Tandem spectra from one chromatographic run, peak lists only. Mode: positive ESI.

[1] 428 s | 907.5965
strong (>30%): 907.5963
weak (<5%): 87.0384 89.0601 133.0884 175.1286 177.1152 183.2153 191.1252 221.1414 227.2384 283.2619 309.2819 310.2801 315.2896 367.2404 625.3420 845.6227 903.6359 904.6538 905.5040 905.5746 905.6575

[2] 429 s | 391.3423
strong (>30%): 89.0604 133.0848 195.1225 391.3442
medium (5-30%): 99.1189 107.0739 111.1192 113.1340 125.1339 141.1591 151.0988 172.1184 177.1133 285.2799 389.3023
weak (<5%): 83.0844 116.0579 149.0599 227.2173 271.2637 309.2602 347.3146

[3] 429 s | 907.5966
strong (>30%): 907.5954
weak (<5%): 89.0604 133.0833 170.1082 177.1126 183.2217 257.2498 309.2757 315.2882 625.3494 845.6264 903.5596 903.6502 903.6934 903.9672 904.6529 905.5670

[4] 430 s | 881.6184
strong (>30%): 881.6173
weak (<5%): 89.0611 133.0815 177.1098 309.2790 310.2845 819.5430 820.5536 863.6067 877.5558 877.6260 878.5422 878.6593 879.0503 879.5565 879.6834

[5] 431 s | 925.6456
strong (>30%): 925.6412
weak (<5%): 87.0447 133.0867 177.1144 261.1345 309.2785 310.2860 445.2467 609.3572 813.4613 921.5734 921.6714 921.9927 922.5888 922.6900 923.5867

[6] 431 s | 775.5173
strong (>30%): 775.5162
weak (<5%): 89.0582 99.1168 113.1307 133.0868 177.1066 184.0692 213.2184 253.1380 293.1809 301.2776 309.2857 310.2810 315.2848 418.3555 469.2983 713.5477 757.5681 771.5617 772.5532 773.4410 773.5063

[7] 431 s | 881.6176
strong (>30%): 881.6171
weak (<5%): 133.0854 309.2800 310.2853 819.5316 820.5522 877.5447 877.6689 878.5528 878.6896 879.5502 879.6116

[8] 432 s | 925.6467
strong (>30%): 925.6426
weak (<5%): 89.0572 133.0845 303.1581 309.1880 309.2768 310.2739 565.9613 921.5139 921.5795 921.6950 922.0189 922.5692 922.6893 923.0325 923.4696 923.6117

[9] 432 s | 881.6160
strong (>30%): 881.6162
weak (<5%): 133.0849 177.1085 309.2792 310.2812 819.5469 820.5421 877.5425 877.6725 878.0391 878.5189 878.6558 879.5475 879.6038

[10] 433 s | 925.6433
strong (>30%): 925.6440
weak (<5%): 89.0593 133.0866 215.1272 309.2720 425.3369 526.3290 863.5682 921.5590 921.6821 922.0294 922.5830 922.6902 923.4862 923.5704 923.6313

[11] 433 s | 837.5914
strong (>30%): 837.5918
weak (<5%): 133.0847 189.1101 215.1267 283.2600 309.2779 310.2805 651.5247 652.5407 833.5311 833.6473 834.0348 834.4814 834.5294 834.6544 835.4832 835.5392 835.6401

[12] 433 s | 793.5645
strong (>30%): 793.5637
weak (<5%): 276.1759 289.1562 304.1890 309.2782 310.2794 398.3485 449.3184 610.4564 735.5211 789.5004 789.6158 790.0123 790.4613 790.5046 790.6124 790.9647 791.5508

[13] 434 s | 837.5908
strong (>30%): 837.5905
weak (<5%): 89.0609 309.2748 651.5413 779.5272 833.4689 833.5184 833.6284 834.4740 834.5374 834.6466 835.4960 835.5623 835.6148 836.0056

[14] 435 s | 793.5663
strong (>30%): 793.5640
weak (<5%): 133.0867 215.1309 309.2788 789.4281 789.4960 789.6152 790.0024 790.4415 790.5015 790.6275 791.0309 791.4943 791.6407

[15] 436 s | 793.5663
strong (>30%): 793.5643
weak (<5%): 89.0606 133.0886 215.1259 283.2628 293.2014 309.2778 781.4978 789.4765 789.5155 789.6151 790.0054 790.5001 790.5699 790.6090 790.9719 791.4898 791.5710 791.9832

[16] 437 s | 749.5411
strong (>30%): 749.5381
weak (<5%): 89.0615 133.0856 177.1082 215.1289 283.2636 284.2635 309.2797 691.4994 745.9765 746.4249 746.4813 746.5759 746.9308 747.5263 747.9531

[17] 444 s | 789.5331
strong (>30%): 789.5339
weak (<5%): 125.0941 133.0851 215.1222 283.2597 309.2791 310.2827 329.3088 507.2727 785.5821 786.5048 786.5953 787.4854 787.5264 787.9966

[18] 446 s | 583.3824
strong (>30%): 583.3813
medium (5-30%): 283.2606 311.2965 319.1353
weak (<5%): 89.0586 124.0806 133.0846 177.1089 215.1266 221.1367 284.2653 301.1237 309.2752 312.2965 327.2065 521.4009 525.3763 526.3807 565.4371 580.9041 581.3627 581.8713

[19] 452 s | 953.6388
strong (>30%): 953.6389
weak (<5%): 89.0629 285.1384 309.2828 312.2978 421.1945 425.3361 429.3890 481.3539 523.3619 686.4317 949.5283 949.5980 949.6926 950.6235 950.6871 951.6091 951.7361 952.1042

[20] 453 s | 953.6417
strong (>30%): 953.6375
weak (<5%): 139.0727 177.1113 309.2785 311.2940 437.2973 481.3691 523.3593 669.3710 670.3658 803.4839 949.5913 949.6628 949.7059 950.5992 950.6572 950.6985 951.0700 951.6011

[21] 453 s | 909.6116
strong (>30%): 909.6125
weak (<5%): 87.0433 141.1556 165.1264 185.0872 215.1279 283.2669 307.2622 309.2776 310.2787 311.2884 523.3638 603.9077 625.3381 892.5341 905.5615 905.6794 906.5673 906.6725 906.7655 907.5801 908.0808

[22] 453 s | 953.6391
strong (>30%): 953.6367
weak (<5%): 184.0522 199.1350 309.2817 311.3019 312.3019 421.2940 523.3443 524.3696 525.3682 669.3705 949.0718 949.6022 949.6706 950.5043 950.5806 950.6225 950.7111 951.0790 951.6235 951.7016

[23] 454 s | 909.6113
strong (>30%): 909.6129
weak (<5%): 184.0735 215.1259 227.1973 275.1989 279.2404 309.2755 311.2959 625.3392 905.5644 905.6122 905.6608 906.0750 906.5536 906.6650 907.5838 907.6799 908.0685

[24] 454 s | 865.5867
strong (>30%): 865.5864
weak (<5%): 133.0828 199.1281 215.1235 309.2784 310.2776 311.2937 312.2962 491.3369 581.3170 582.3260 807.5763 850.0934 861.5628 861.6226 862.0660 862.5427 862.6528 863.0168 863.5470 863.6144 864.0488

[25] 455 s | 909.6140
strong (>30%): 909.6122
weak (<5%): 119.0823 215.1298 259.1573 277.2194 309.2756 311.2938 312.2902 481.3505 625.3384 626.3416 904.7393 905.5239 905.6045 905.6476 906.0767 906.5923 906.6783 907.0433 907.2683 907.5826 908.0685

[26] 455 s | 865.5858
strong (>30%): 865.5862
medium (5-30%): 863.5507
weak (<5%): 177.1127 216.1371 245.1436 263.2079 307.2642 309.2815 311.2934 312.3023 581.3189 661.4899 794.5692 826.5270 832.5281 854.9160 861.5084 861.5820 862.0436 862.5535 863.0492 864.0528

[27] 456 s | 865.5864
strong (>30%): 865.5865
medium (5-30%): 863.5569
weak (<5%): 133.0841 187.1310 309.2816 310.2910 311.2910 438.3308 581.3110 811.4862 861.5071 861.5542 861.6273 861.6877 862.0223 862.5260 862.6193 862.8351 863.0464 864.0531

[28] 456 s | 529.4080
strong (>30%): 526.3781 529.4075
medium (5-30%): 527.3806
weak (<5%): 311.3002

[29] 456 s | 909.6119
strong (>30%): 909.6152
weak (<5%): 187.1302 221.1417 309.2785 311.2936 312.2962 397.2495 437.3204 523.3544 625.3413 691.3895 905.0615 905.5602 905.6352 906.0460 906.5684 906.6307 906.6500 907.0405 907.5750 907.9951 908.0844

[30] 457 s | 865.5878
strong (>30%): 865.5864
medium (5-30%): 863.5485
weak (<5%): 133.0865 177.1325 215.1326 283.2627 309.2821 311.2940 312.2915 576.4289 581.3071 581.3371 583.4251 839.5453 852.5423 861.5270 861.5719 861.6235 862.5298 862.6345 863.0441 864.0523

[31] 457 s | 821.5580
strong (>30%): 821.5598
medium (5-30%): 819.5320 820.0258
weak (<5%): 177.1138 182.1225 184.0794 199.1333 215.1310 283.2629 309.2768 311.2944 312.2957 420.2360 441.3621 564.0116 817.5038 817.5571 818.0172 818.4749 818.5358 818.5704 819.0419

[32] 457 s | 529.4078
strong (>30%): 529.4075
medium (5-30%): 526.3796 527.3845
weak (<5%): 89.0566 97.0994 103.0746 107.0873 125.0930 267.1607 285.1782 311.2927 447.4047 525.3561 526.8467

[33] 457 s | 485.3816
strong (>30%): 485.3835
medium (5-30%): 482.3539 483.3674
weak (<5%): 81.0681 83.0875 97.1030 125.0938 171.1019 210.1191 240.2449 482.8256

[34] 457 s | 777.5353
strong (>30%): 777.5334
medium (5-30%): 774.4872 775.5002 775.9984
weak (<5%): 133.0877 166.0892 177.1095 199.1274 206.1289 213.1505 309.2778 310.2821 311.2952 321.2361 323.2631 493.2612 584.3285 773.4888 773.9756 774.2770 774.5528 774.9982

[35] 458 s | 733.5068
strong (>30%): 733.5076
medium (5-30%): 309.2773 730.4595 731.4760 731.9787
weak (<5%): 97.0999 189.1074 199.1346 215.1264 227.1332 227.2006 284.2755 311.2912 312.3048 411.3647 431.2702 729.4450 729.7955 729.9715 730.1339 730.5512 730.9547

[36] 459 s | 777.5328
strong (>30%): 777.5339
medium (5-30%): 309.2824 775.4998 776.0009
weak (<5%): 79.0574 89.0629 97.1071 144.0756 191.1827 199.1357 251.1637 277.2222 283.2661 310.2835 312.2992 493.2652 773.4775 773.9786 774.1442 774.4847 774.5572 774.9723

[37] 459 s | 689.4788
strong (>30%): 689.4796
medium (5-30%): 686.4360 687.4482 687.9521
weak (<5%): 102.0777 133.0870 184.0746 199.1316 227.1197 233.8109 283.2622 309.2748 310.2578 311.2909 312.3006 405.2177 467.3105 484.3607 685.7563 686.1027 686.9496 687.5272

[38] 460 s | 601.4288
strong (>30%): 598.3975 601.4302
medium (5-30%): 311.2939 598.8997 599.4028 599.4521
weak (<5%): 85.0658 89.0625 113.1294 146.0920 160.1241 177.1099 199.1304 215.1262 247.1632 293.2035 397.2313 411.3368 425.3389 581.4187 597.8905 599.8850

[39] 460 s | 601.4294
strong (>30%): 598.3986 598.8981 601.4279
medium (5-30%): 309.2744 311.2936 312.2935 599.4005 599.4476 599.8870
weak (<5%): 89.0587 128.0662 133.0858 149.1296 155.0997 188.1038 190.1228 199.1404 228.2529 231.2140 251.0796 283.2583 425.3540

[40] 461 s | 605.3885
strong (>30%): 602.4336 605.3894
medium (5-30%): 109.0999 211.1565 283.2642 311.3026 603.3831 603.4397
weak (<5%): 85.1032 123.1150 133.0835 208.2106 215.1302 293.2085 310.2826 421.3266 526.8295 594.4005 601.4680 602.3522 602.9096 603.6943

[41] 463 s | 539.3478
strong (>30%): 539.3514
medium (5-30%): 311.2949 537.3828
weak (<5%): 101.0573 115.1405 133.0857 138.9929 177.1131 189.1086 213.0484 311.2458 312.2982 395.7291 475.7625 480.6640 481.5798 504.0821 525.3960 536.8635 537.2612 537.3129 537.4247

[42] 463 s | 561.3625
strong (>30%): 561.3638
medium (5-30%): 133.0860 161.0878 271.2636 311.2924 558.4120 559.3520 559.4055
weak (<5%): 89.0574 109.1035 134.0910 166.0947 196.0870 221.1403 302.2141 455.2908 509.5470 528.3846 544.3602 550.8818 559.5161 559.8438

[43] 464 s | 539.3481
strong (>30%): 539.3472
medium (5-30%): 311.2959 312.2968 487.3644 537.3923
weak (<5%): 99.0908 145.0629 155.1500 187.1089 189.0686 211.1285 235.1739 237.1948 257.1878 258.1690 282.2905 327.2894 359.2408 381.2513 387.2742 401.2209 405.2632

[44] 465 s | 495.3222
strong (>30%): 495.3227
medium (5-30%): 311.2916 312.2996 493.3772
weak (<5%): 81.0720 89.0595 112.0477 133.1062 147.0979 166.0892 177.1094 195.1267 213.0991 255.2243 285.2759 308.1996 339.3015 409.7236 484.8694 487.3651 492.8577 493.3111

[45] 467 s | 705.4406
strong (>30%): 311.2943 705.4423
medium (5-30%): 89.0598 184.0735 215.1284 259.1524 309.2761 312.2996 405.2296 417.8090 701.4885 702.4384 702.4894 702.9408 703.4804 703.5233
weak (<5%): 117.0854 163.1111 303.1740 307.2633 540.4553 685.9356

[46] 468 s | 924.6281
strong (>30%): 924.6312
medium (5-30%): 227.2001
weak (<5%): 87.0454 133.0853 177.1114 228.2045 307.2596 309.2817 311.2910 477.3588 627.3860 639.3633 882.5849 920.5775 921.6088 921.6555 922.0029 922.0767 922.5388 922.6079 922.6480 923.0995

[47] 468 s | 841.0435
strong (>30%): 836.5793 837.5819 841.0424
medium (5-30%): 838.0550 838.5778
weak (<5%): 227.1970 839.0183 839.0554

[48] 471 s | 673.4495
strong (>30%): 673.4492
medium (5-30%): 311.2958 670.4548 671.4617
weak (<5%): 117.0943 163.1072 215.1307 267.2705 309.2047 309.2815 312.3017 363.1598 383.2089 583.4476 615.4575 616.4437 669.4520 669.9268 670.5105 670.5678 670.9280 671.5416

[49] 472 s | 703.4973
strong (>30%): 703.4967
weak (<5%): 419.2264

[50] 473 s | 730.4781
strong (>30%): 730.4762
medium (5-30%): 89.0616 311.2897 312.3002 728.0014 728.4984
weak (<5%): 85.1025 133.0838 177.1140 199.1357 215.1341 227.2029 309.2767 313.3016 537.3147 698.4688 720.0010 720.4915 727.4577 727.5504 728.5926 728.7880

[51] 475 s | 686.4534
strong (>30%): 686.4507
medium (5-30%): 89.0615 133.0853 177.1113 311.2961 312.2957 683.9729 684.4731
weak (<5%): 85.1011 144.0792 215.1270 221.1410 227.1196 255.1507 309.1918 309.2802 313.2998 560.3292 683.4399 683.4724 683.5122 684.5512

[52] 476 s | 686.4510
strong (>30%): 686.4498
medium (5-30%): 89.0601 311.2941 312.2975 683.9728 684.4702
weak (<5%): 133.0915 144.0747 146.0933 177.1152 185.1149 188.1004 199.1235 235.1527 243.1506 313.2755 653.4547 675.9585 682.4858 683.4423 683.4836 684.5568

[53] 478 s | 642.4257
strong (>30%): 642.4243
medium (5-30%): 311.2938 639.9515 640.4360
weak (<5%): 89.0618 133.0867 144.0753 177.1118 199.1249 221.1369 309.2718 312.2940 313.2968 314.2473 314.3062 341.3406 465.3374 523.3621 609.9240 639.4244 639.4923 640.5392

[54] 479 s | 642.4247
strong (>30%): 642.4249
medium (5-30%): 311.2980 639.9473 640.4452
weak (<5%): 85.0972 109.0685 133.0858 177.1099 199.1282 217.1431 222.1401 233.1548 309.2776 312.2972 317.1737 358.2629 631.4374 631.9340 639.4174 639.4623 639.5388 640.5402

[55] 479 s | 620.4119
strong (>30%): 540.0058 617.4475 620.4095
medium (5-30%): 212.9151 229.9220 245.9372 246.9185 267.9419 269.9366 287.9466 289.9437 290.9246 331.9535 351.9640 393.9677 413.9739 455.9835 475.9926 477.9865 558.0197 616.4471 618.4501

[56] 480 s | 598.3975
strong (>30%): 598.3969
medium (5-30%): 596.4188
weak (<5%): 89.0610 95.0867 133.0855 166.0902 177.1102 210.1170 254.1413 276.1562 311.2967 312.2945 313.2981 358.2724 380.2844 461.2878 579.4401 587.4077 587.9103 595.4658 595.9127 596.8954

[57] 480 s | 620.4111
strong (>30%): 540.0060 617.4492 620.4112
medium (5-30%): 243.9386 245.9374 247.9325 267.9444 269.9371 287.9447 289.9454 291.9385 309.9528 331.9538 351.9582 393.9679 413.9792 455.9887 475.9901 477.9831 558.0168 616.4486 618.4471

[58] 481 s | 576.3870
strong (>30%): 576.3831
medium (5-30%): 573.4255 574.4182
weak (<5%): 89.0586 133.0845 134.0883 175.0965 177.1128 210.1231 221.1404 254.1425 336.2559 439.2563 565.3881 565.8981 566.3933 572.4224 573.8669 573.9083 574.3701

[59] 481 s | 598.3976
strong (>30%): 598.3963
medium (5-30%): 595.9224 596.4252
weak (<5%): 89.0590 95.0842 97.1027 133.0837 141.0893 177.1130 205.1430 215.1915 221.1362 232.1233 311.2959 312.2990 313.2994 339.3231 579.4636 583.4455 587.4028 587.9152 595.4249

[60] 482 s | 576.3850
strong (>30%): 576.3833
medium (5-30%): 573.4246 574.4269
weak (<5%): 83.0871 85.1057 89.0579 133.0843 144.0733 166.0840 177.1110 188.1004 252.2396 253.2890 305.1544 329.3141 336.2570 402.2896 541.5871 565.3979 565.8954 572.4176 573.9097

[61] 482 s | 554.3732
strong (>30%): 554.3715
weak (<5%): 89.0605 89.0985 99.1139 124.0798 133.0878 166.0959 177.1115 178.1133 181.1217 199.1281 232.1332 243.1534 313.3087 417.2428 417.7526 543.3775 544.3953 551.3873 551.8814 552.3541 552.3972

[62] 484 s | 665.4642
strong (>30%): 665.4592
medium (5-30%): 227.1988 661.9220 663.4344 663.4763
weak (<5%): 157.0999 187.1312 309.2783 311.2933 352.2267 398.2227 409.2129 410.2251 456.3765 464.2080 498.5862 505.3365 591.4415 662.4116 662.4780 662.9105 663.0876

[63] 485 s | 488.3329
strong (>30%): 488.3317
medium (5-30%): 89.0620 133.0891 221.1417 485.3666
weak (<5%): 81.0686 85.1002 123.1205 155.1008 177.1060 177.1326 188.1037 199.1268 222.1461 235.1268 313.2700 337.2963 403.2967 408.3415 425.3710 485.8384 486.3665
